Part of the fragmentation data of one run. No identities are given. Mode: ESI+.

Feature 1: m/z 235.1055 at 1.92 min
235.106 999
151.038 481
111.053 179
217.012 37
189.090 32
217.122 21
179.106 19
175.112 18
217.086 18
217.159 18
175.075 17
193.085 16
207.065 16
163.074 14

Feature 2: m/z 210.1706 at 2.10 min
192.100 999
192.029 696
192.065 367
182.081 274
150.054 242
164.070 197
178.050 148
70.942 126
53.963 117

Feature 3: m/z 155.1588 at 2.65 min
155.159 999
121.098 721
92.060 258
91.054 160
109.064 20
131.974 16
93.066 15
137.059 12
113.963 10
130.009 9
95.049 8

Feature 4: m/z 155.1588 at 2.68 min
155.159 999
121.098 734
92.060 290
91.054 162
93.066 14
130.010 9

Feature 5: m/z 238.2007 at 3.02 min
220.094 999
220.170 587
220.133 466
206.080 408
192.100 348
152.070 312
188.871 270
152.846 254
220.059 250
178.084 247
109.014 239
125.879 229
69.921 222
212.033 212

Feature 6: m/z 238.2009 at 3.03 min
220.096 999
220.170 964
220.133 672
220.060 612
192.100 335
206.080 314
207.063 280
126.002 278
116.139 262
171.818 262
65.970 257
102.141 248
106.980 239

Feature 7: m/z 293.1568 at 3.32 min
293.157 999
171.120 851
275.146 52
172.124 46
105.033 36
153.110 18
127.131 15

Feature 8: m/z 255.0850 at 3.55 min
195.062 999
255.083 396
237.110 63
219.101 53
209.116 37
195.101 29
191.106 27
237.074 20
223.060 20
177.090 19
127.075 19
173.096 18
209.080 16
155.070 16

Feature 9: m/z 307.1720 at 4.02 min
185.136 999
307.172 827
186.139 62
275.146 14
153.110 14
85.084 14
105.033 12

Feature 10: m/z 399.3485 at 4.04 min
182.190 999
381.111 102
381.149 64
367.135 56
367.096 55
295.078 52
353.117 46
209.076 44
133.085 42
355.136 42
251.088 40
323.107 40
207.099 38
313.087 37

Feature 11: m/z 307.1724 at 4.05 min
185.136 999
307.173 748
186.139 77
85.084 15
153.110 15
105.033 14
275.146 12

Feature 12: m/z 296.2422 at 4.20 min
273.041 999
255.031 759
278.108 575
234.154 527
278.139 522
77.918 316
90.022 310
278.170 302
236.165 294
88.074 271
73.905 251

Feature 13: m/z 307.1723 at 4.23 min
185.136 999
307.172 814
186.139 72
153.110 15
105.033 13
275.146 13
85.083 13

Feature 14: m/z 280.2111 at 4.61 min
101.059 999
262.145 625
248.127 586
262.113 428
262.181 413
152.963 312
93.057 295
182.890 280
191.861 266
69.906 252
66.897 244
57.936 237

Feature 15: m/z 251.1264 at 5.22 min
191.104 999
251.125 794
233.116 64
233.153 57
205.121 50
123.116 34
209.081 32
191.072 26
205.086 23
233.080 23
107.085 22
209.116 22
215.142 20
177.091 20

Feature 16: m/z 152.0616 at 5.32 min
152.062 999
145.064 15
150.046 11
103.054 8
146.068 7
127.054 5

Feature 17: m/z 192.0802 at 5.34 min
192.080 999
169.064 354
127.111 12
160.075 7
145.064 7

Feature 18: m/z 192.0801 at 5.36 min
192.080 999
169.064 317
127.111 58
155.106 17

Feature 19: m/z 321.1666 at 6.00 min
321.166 999
247.060 21
303.158 14
303.195 11
261.111 8
233.116 7
261.148 7
275.164 7
257.154 6

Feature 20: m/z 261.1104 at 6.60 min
261.109 999
139.073 9
243.102 7
243.138 7
201.090 6

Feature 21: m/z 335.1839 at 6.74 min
335.182 999
289.179 810
243.174 293
271.168 81
317.172 53
225.163 36
205.119 35
277.140 21
307.096 12
215.179 12
275.163 11
95.085 10
219.136 9
317.136 9

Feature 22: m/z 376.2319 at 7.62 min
113.059 999
213.109 113
353.157 105
155.067 82
146.186 53
126.934 51
180.142 50
234.040 48
139.073 47
62.028 45
172.068 45
244.075 44

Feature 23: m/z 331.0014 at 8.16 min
98.984 999
176.989 186
116.994 105
174.992 78
301.177 66
181.085 54
271.166 43
151.039 36
285.184 33
140.010 26
100.988 21
313.180 19
271.132 19
313.081 18

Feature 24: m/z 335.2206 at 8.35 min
335.217 999
201.163 329
271.205 92
89.059 74
317.210 58
247.169 34
109.101 33
289.216 29
299.199 25
199.147 23
167.106 23
253.195 22
93.069 21
145.101 21

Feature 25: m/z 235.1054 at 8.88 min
235.106 999
151.039 472
111.053 183
152.042 17

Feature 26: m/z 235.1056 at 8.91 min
235.106 999
151.039 464
111.053 173
152.042 11

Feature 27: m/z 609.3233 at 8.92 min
609.321 999
421.218 521
437.213 310
199.132 308
195.098 161
211.093 132
200.135 131
227.128 65
399.237 60
189.111 57
190.873 49
263.126 41
218.244 38
143.028 37

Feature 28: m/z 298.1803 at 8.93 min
172.040 999
155.055 218
298.181 171
198.104 39
94.062 33
190.050 28
123.065 22
94.025 13
171.031 12
173.065 10

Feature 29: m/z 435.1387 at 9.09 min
412.123 999
407.118 902
430.134 736
389.107 214
394.110 110
375.250 52
369.081 52
377.267 48
271.079 47
229.032 39
399.272 33
371.100 29
151.076 28
95.086 28

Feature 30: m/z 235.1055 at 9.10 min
235.105 999
151.038 466
111.053 161
217.158 10
189.164 7

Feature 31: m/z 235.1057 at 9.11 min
235.106 999
151.039 431
111.053 160
217.158 8
189.163 6
217.195 5

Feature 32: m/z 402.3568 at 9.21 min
283.262 999
402.357 166

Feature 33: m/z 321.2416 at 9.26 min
303.231 999
109.101 517
149.132 429
123.116 360
95.085 346
275.199 343
263.198 317
121.101 294
285.221 261
261.184 255
135.116 243
193.121 241
123.080 206
153.053 197

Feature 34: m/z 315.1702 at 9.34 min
315.170 999
170.085 654
154.108 339
153.102 32
186.164 29
114.961 27
269.189 22
181.086 20
187.111 17
283.113 16
147.080 12
115.967 11
116.974 11
297.334 10

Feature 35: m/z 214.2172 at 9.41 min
214.216 999
211.054 46
209.039 25
95.086 12
174.091 7
69.069 7
74.097 7
205.187 7
196.170 6
138.833 6
81.954 6
61.026 6
61.014 6

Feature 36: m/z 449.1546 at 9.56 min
426.138 999
421.133 864
444.149 804
403.122 186
449.160 174
393.045 138
408.126 125
271.077 78
336.982 76
243.047 72
383.096 70
257.062 63
365.087 31
175.015 25

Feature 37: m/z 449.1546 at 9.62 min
421.133 999
426.138 470
444.149 365
403.122 244
383.096 94
229.031 85
285.093 75
408.125 52
385.110 31
365.086 30
381.081 23
439.146 20
401.106 17
193.082 15

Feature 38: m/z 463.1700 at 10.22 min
435.148 999
440.153 634
458.164 606
417.137 207
463.170 121
422.142 93
397.111 92
379.103 30
399.130 26
453.157 24
459.180 17
389.297 16
257.060 15
297.127 15

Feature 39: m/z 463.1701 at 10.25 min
435.148 999
440.153 602
458.164 495
417.137 213
463.173 115
397.112 99
422.142 80
403.316 49
379.100 30
399.127 22
395.096 20
297.128 20
381.118 16
420.127 15

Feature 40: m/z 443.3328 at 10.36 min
443.333 999
443.209 104

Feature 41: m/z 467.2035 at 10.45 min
355.078 999
467.203 939
311.089 510
198.964 400
242.954 311
356.081 100
312.092 48
224.943 20
337.068 15
243.957 12
329.099 11
199.967 10

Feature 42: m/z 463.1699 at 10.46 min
435.149 999
417.137 400
397.112 166
440.153 153
458.165 124
399.126 50
453.153 43
97.101 42
381.118 41
175.149 41
109.101 37
123.116 30
459.182 30
253.119 28

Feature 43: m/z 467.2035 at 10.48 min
355.078 999
467.203 982
311.089 503
198.964 381
242.954 297
356.082 20
337.068 19
224.943 19
329.101 11
312.091 10

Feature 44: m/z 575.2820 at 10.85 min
575.282 999
455.333 37
495.325 7
263.129 5

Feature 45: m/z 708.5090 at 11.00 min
256.920 999
75.880 956
137.036 956
146.876 900
139.914 863
150.093 849
68.049 833
65.989 814
364.960 806
86.073 803

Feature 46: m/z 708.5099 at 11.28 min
295.292 999
282.930 968
423.195 807
213.109 799
485.113 793
650.084 779
534.379 752
221.019 734
185.030 729
148.924 725
520.369 719
424.193 713
58.016 709
386.259 688

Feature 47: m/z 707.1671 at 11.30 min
707.167 999
533.380 83
423.197 79
519.365 78
197.078 64
211.093 52
647.988 23
194.943 22
498.919 22
595.340 21
83.085 21
60.965 20
452.375 20
104.119 19

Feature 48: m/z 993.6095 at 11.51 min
993.607 999
481.275 208
535.322 177
681.381 132
313.236 118
536.327 59
735.413 46
482.275 42
201.112 41
682.374 37
401.215 35
881.471 33
314.239 25
147.064 20

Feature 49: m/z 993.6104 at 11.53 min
993.607 999
535.320 150
481.276 141
681.377 79
313.237 79
385.177 57
735.418 36
138.048 35
762.137 35
529.817 35
815.386 34
807.625 34
317.769 33
273.913 33

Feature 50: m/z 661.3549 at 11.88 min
661.355 999
489.351 113
405.225 53
541.405 38
208.114 20
377.192 17
547.493 16
234.928 16
467.371 16
272.030 15
221.991 14
497.239 14
152.847 14
169.174 14

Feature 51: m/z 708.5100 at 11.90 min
495.264 999
551.326 910
607.387 293
439.201 90
686.434 38
675.324 35
423.143 34
281.239 34
225.123 34
527.308 33
166.115 33
71.892 33
291.974 32
223.124 32

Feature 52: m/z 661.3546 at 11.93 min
661.345 999
489.353 235
405.221 151
195.098 68
644.919 57
154.994 51
527.364 49
467.367 48
388.473 48
412.879 48
165.024 47
334.144 46
269.150 44
75.080 39

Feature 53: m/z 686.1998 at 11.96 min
361.025 999
359.027 859
360.028 528
239.094 461
91.057 428
167.055 323
225.042 293
357.067 281
355.068 216
299.062 201
431.084 159
241.091 158
240.094 146
356.070 133

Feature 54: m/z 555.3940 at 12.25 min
315.177 999
314.183 545
313.180 341
263.197 77
264.201 40
265.201 16
528.553 15
520.601 14
499.469 13
470.739 13
201.147 12
301.159 12
268.230 12
447.893 12

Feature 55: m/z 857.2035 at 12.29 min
857.203 999
578.566 26
137.126 25
198.083 24
70.069 24
116.102 23
251.046 23
242.765 22
235.819 22
589.443 22
97.955 22
502.933 21
579.750 21
206.158 21

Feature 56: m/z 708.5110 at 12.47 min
551.327 999
495.264 944
607.390 355
439.202 74
162.007 46
346.777 43
616.735 40
122.017 40
107.010 40
409.330 37
144.119 36
423.060 35
356.788 34
373.307 33

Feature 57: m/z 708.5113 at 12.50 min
551.326 999
495.264 986
607.390 324
439.202 63
441.352 44
227.199 43
183.924 43
255.044 41
100.886 40
258.739 40
235.114 40
234.090 37
138.929 36
91.028 35

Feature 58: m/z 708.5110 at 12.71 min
495.265 999
551.327 950
607.387 313
439.200 82
247.811 67
489.712 52
458.414 51
268.785 49
400.709 48
279.956 47
188.090 45
487.924 44
322.345 43
115.852 42

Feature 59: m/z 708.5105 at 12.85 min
495.265 999
551.327 974
607.390 431
439.204 106
578.511 56
62.995 46
329.321 44
403.788 43
221.974 40
194.864 40
182.122 39
149.848 39

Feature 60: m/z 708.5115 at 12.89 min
551.327 999
495.265 928
607.388 266
439.202 46
348.678 44
640.199 44
389.903 43
694.653 40
60.940 38
429.280 38
213.148 37
53.014 37
197.209 33

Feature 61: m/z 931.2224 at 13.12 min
931.219 999
442.042 46
183.881 37
923.928 35
451.036 32
398.264 32
138.149 31
84.967 29
371.146 28
260.165 28
58.001 28
90.049 28
404.230 28
129.066 27

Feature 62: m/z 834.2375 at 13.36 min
299.061 999
239.094 878
355.069 727
357.066 526
167.055 508
359.028 410
301.058 378
356.069 375
300.061 363
361.023 273
225.042 264
360.029 248
241.091 242
91.057 234

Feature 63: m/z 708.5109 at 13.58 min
495.265 999
551.327 842
607.391 268
439.201 57
70.954 53
102.949 53
663.448 50
212.885 50
387.444 47
671.304 46
410.275 45
376.929 45
303.139 44
194.034 43

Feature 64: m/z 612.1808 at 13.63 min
357.067 999
355.069 593
239.094 537
91.057 425
299.061 407
356.069 377
301.059 350
167.055 314
241.091 256
285.009 218
420.992 194
300.061 188
375.077 185
240.095 182

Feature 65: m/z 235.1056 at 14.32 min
235.106 999
151.039 486
111.053 190
211.927 24
131.973 21
226.894 18
217.159 16
217.123 15
113.963 14
217.084 14
179.106 13
161.132 12
175.111 12
163.076 10

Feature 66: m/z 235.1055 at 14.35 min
235.106 999
151.038 445
111.053 178
131.974 24
217.158 17
226.892 13
217.085 12
211.927 12
217.122 12
199.148 11
175.111 10
189.127 10
121.101 8
224.899 8

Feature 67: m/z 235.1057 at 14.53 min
235.106 999
151.039 484
111.053 172
211.927 20
217.123 14
217.159 13
131.974 11
217.086 11
175.112 10
189.127 9
133.101 6
83.039 6
147.117 6
224.900 6

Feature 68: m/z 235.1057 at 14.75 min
235.106 999
151.039 472
111.053 161
217.084 13
217.121 13
217.156 12
193.121 12
179.106 10
175.147 10
189.126 10
175.076 10
113.963 9
211.927 9
159.116 6

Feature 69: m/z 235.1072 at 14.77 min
235.106 999
151.039 439
111.053 152
175.111 14
211.927 14
217.121 13
217.158 12
207.053 12
217.085 11
175.075 10
193.121 9
199.147 9
123.080 9
189.127 9

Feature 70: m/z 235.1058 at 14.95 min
235.106 999
151.039 468
111.053 178
217.159 13
175.111 11
217.085 10
131.973 9
211.927 9
217.121 9
175.074 9
189.162 9
189.127 8
189.091 7
224.898 6

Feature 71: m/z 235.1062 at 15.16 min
235.106 999
151.039 490
111.053 150
217.121 26
179.105 20
189.164 19
217.158 17
175.147 13
217.084 13
189.126 13
175.075 12

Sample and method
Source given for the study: environmental samples
Acquired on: LTQ Orbitrap Elite
Material: aerosol
Setting: coastal air
Latitude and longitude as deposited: 32.87 N, 117.25 W
Method: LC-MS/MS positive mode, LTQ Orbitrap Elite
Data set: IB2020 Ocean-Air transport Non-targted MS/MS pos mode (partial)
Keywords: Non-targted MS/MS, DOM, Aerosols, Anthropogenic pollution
